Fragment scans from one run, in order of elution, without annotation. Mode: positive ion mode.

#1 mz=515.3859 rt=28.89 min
{"mz": [269.2837,389.2300,391.3181,430.3467,455.3052,456.3290,457.4652,459.2991,472.4202,480.4120,496.9602,497.5909,498.5946,508.4159],
 "intensity": [274,426,255,346,429,286,901,361,292,263,485,1000,429,268]}

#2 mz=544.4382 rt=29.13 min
{"mz": [154.0552,399.2869,459.3638,461.3539,463.2781,481.4625,485.3426,486.5248,487.4331,497.4289,508.8734,509.5259,526.5460,527.5329],
 "intensity": [215,216,241,218,205,277,507,297,315,193,439,439,829,1000]}

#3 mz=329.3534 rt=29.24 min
{"mz": [175.0087,177.0002,189.1565,203.2549,209.0820,217.1296,245.1866,251.0065,252.9618,255.1219,273.2102,300.7004,311.2415,312.3083],
 "intensity": [97,74,63,134,109,217,85,364,733,102,1000,69,670,151]}

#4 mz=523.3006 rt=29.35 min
{"mz": [116.9697,193.0227,221.0836,247.1508,309.1781,325.1788,401.2635,445.4000,505.3433],
 "intensity": [146,120,140,23,86,464,1000,34,58]}

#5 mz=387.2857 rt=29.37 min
{"mz": [123.0113,177.1148,183.0566,233.2794,255.2356,275.2675,327.1980,330.2861,331.3249,343.1396,346.3715,359.3968,369.3995,370.3108],
 "intensity": [96,73,63,92,116,77,119,99,162,90,65,94,1000,80]}

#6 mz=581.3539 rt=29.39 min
{"mz": [227.1655,251.1345,275.1398,481.5875,496.2249,521.2386,523.5048,525.2003,536.6366,545.3503,553.7459,563.4570,564.4922,573.0235],
 "intensity": [180,164,156,163,210,708,372,935,143,389,150,1000,592,215]}

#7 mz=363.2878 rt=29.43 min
{"mz": [99.0985,149.0538,191.1267,195.1609,247.1617,265.0982,303.2386,307.3612,319.3303,327.3140,332.8571,344.4140,345.3377,346.3644],
 "intensity": [262,179,211,412,486,110,483,111,149,107,97,93,1000,175]}

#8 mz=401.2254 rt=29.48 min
{"mz": [289.0994,311.2951,312.2986,345.1622,401.2248],
 "intensity": [12,521,148,240,1000]}

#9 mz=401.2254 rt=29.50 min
{"mz": [193.1777,311.3608,312.3663,345.2553,346.2205,383.4162,384.3933,392.9805],
 "intensity": [37,1000,254,423,50,173,23,26]}

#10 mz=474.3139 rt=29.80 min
{"mz": [109.1016,128.9539,137.0946,149.1321,151.1479,195.1384,235.8304,248.2390,306.1273,325.3109,340.3832,362.1886,380.1278,418.2537],
 "intensity": [32,28,25,27,34,743,24,26,98,441,25,1000,29,319]}

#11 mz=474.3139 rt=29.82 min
{"mz": [325.3312,331.3167,362.3132,389.2482,415.4926,416.4767,417.4128,418.3076,419.3851,439.4878,456.5595,457.4017,466.5471],
 "intensity": [289,47,83,21,26,22,53,1000,32,27,136,933,21]}

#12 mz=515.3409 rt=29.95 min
{"mz": [277.2508,377.4296,389.3364,427.4922,430.3325,441.4147,455.2753,456.1394,457.4165,459.4178,479.5401,483.0579,497.4657,498.3801],
 "intensity": [103,101,89,138,162,114,194,89,340,489,87,102,1000,124]}

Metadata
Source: Homo sapiens
Mass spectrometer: LTQ Orbitrap Velos
This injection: method: lipidomics LC-MS/MS, positive mode, HSS T3, LTQ Orbitrap Velos; treatment: mock infection (no virus); time: 48 h; material: primary lung fibroblasts
Dataset: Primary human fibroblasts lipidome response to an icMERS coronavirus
